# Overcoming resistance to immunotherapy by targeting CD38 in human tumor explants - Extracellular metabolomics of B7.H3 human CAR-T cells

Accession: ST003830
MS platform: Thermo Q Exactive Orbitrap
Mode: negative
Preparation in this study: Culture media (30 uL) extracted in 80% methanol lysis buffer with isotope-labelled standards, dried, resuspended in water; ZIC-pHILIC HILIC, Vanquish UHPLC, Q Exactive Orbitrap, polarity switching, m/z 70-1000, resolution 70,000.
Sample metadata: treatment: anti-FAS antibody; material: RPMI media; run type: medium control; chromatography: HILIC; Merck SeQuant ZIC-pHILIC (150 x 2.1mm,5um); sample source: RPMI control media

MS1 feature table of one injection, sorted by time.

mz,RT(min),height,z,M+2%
108.902,8.69,5.2e5,-,-
248.054,8.69,3.3e5,-,-
130.889,8.71,2.4e6,-,-
155.011,8.71,1.1e6,-,-
269.087,8.71,6.7e5,-,-
292.103,8.71,5.0e5,-,-
215.999,8.71,4.4e5,-,-
284.125,8.71,3.8e5,-,-
183.029,8.71,2.2e5,-,-
326.064,8.73,1.2e6,-,-
171.012,8.73,3.7e5,-,-
88.004,8.75,1.2e6,-,-
128.031,8.75,1.1e6,-,-
291.035,8.75,9.9e5,-,-
214.012,8.75,6.1e5,-,-
129.893,8.75,3.9e5,-,-
290.088,8.76,2.2e6,-,-
166.009,8.76,1.7e6,-,-
129.055,8.76,1.7e6,-,-
332.067,8.76,1.1e6,-,-
222.991,8.76,9.8e5,-,-
130.957,8.76,6.6e5,-,-
160.025,8.76,6.5e5,-,-
157.008,8.76,4.1e5,-,-
112.988,8.76,3.6e5,-,-
125.001,8.76,3.6e5,-,-
126.019,8.76,2.1e5,-,-
216.993,8.78,2.5e6,-,-
142.998,8.78,2.1e6,-,-
208.934,8.78,1.7e6,-,-
286.911,8.78,1.0e6,-,-
232.924,8.78,5.8e5,-,-
154.998,8.78,5.6e5,-,-
198.982,8.78,5.5e5,-,-
112.999,8.80,2.1e6,-,-
196.986,8.80,1.7e6,-,-
233.043,8.80,1.1e6,-,-
116.035,8.80,9.3e5,-,-
285.025,8.80,9.0e5,-,-
153.030,8.80,6.2e5,-,-
395.096,8.80,5.6e5,-,-
72.993,8.80,3.4e5,-,-
192.066,8.82,2.3e6,-,-
130.062,8.82,1.4e6,-,-
145.023,8.82,1.1e6,-,-
129.032,8.82,9.8e5,-,-
534.218,8.82,8.1e5,-,-
72.943,8.84,2.0e6,-,-
217.015,8.84,1.5e6,-,-
857.351,8.84,1.1e6,2,-
187.024,8.84,1.1e6,-,-
280.049,8.84,1.0e6,-,-
155.059,8.84,9.5e5,-,-
151.026,8.84,8.7e5,-,-
128.029,8.84,8.5e5,-,-
234.062,8.84,8.2e5,-,-
114.019,8.84,7.4e5,-,-
102.019,8.84,6.8e5,-,-
138.019,8.84,5.6e5,-,-
178.975,8.84,4.1e5,-,-
154.014,8.84,3.3e5,-,-
88.004,8.86,2.3e6,-,-
801.835,8.86,2.0e6,2,-
128.040,8.86,1.9e6,-,-
291.072,8.86,1.6e6,-,-
146.046,8.86,1.0e6,-,-
70.946,8.86,9.5e5,-,-
112.015,8.86,9.1e5,-,-
241.029,8.86,8.4e5,-,-
363.037,8.86,8.4e5,-,-
218.103,8.86,7.1e5,-,-
128.010,8.86,6.5e5,-,-
144.066,8.86,6.1e5,-,-
130.042,8.86,5.1e5,-,-
133.050,8.86,3.7e5,-,-
212.020,8.88,1.5e6,-,-
231.051,8.88,1.4e6,-,-
178.051,8.88,1.1e6,-,-
237.061,8.88,9.6e5,-,-
216.943,8.88,6.4e5,-,-
88.988,8.88,4.1e5,-,-
231.062,8.90,2.0e6,-,-
119.054,8.90,1.9e6,-,-
174.045,8.90,1.7e6,-,-
305.051,8.90,1.6e6,-,-
123.061,8.90,1.5e6,-,-
183.006,8.90,1.4e6,-,-
74.025,8.90,9.1e5,-,-
198.053,8.90,7.1e5,-,-
110.072,8.90,7.0e5,-,-
201.017,8.90,6.7e5,-,-
185.003,8.90,5.3e5,-,-
215.016,8.92,2.2e6,-,-
439.148,8.92,2.0e6,-,-
242.080,8.92,1.9e6,-,-
214.947,8.92,1.8e6,-,-
215.052,8.92,1.8e6,-,-
201.040,8.92,1.3e6,-,-
176.043,8.92,1.1e6,-,-
166.039,8.92,1.0e6,-,-
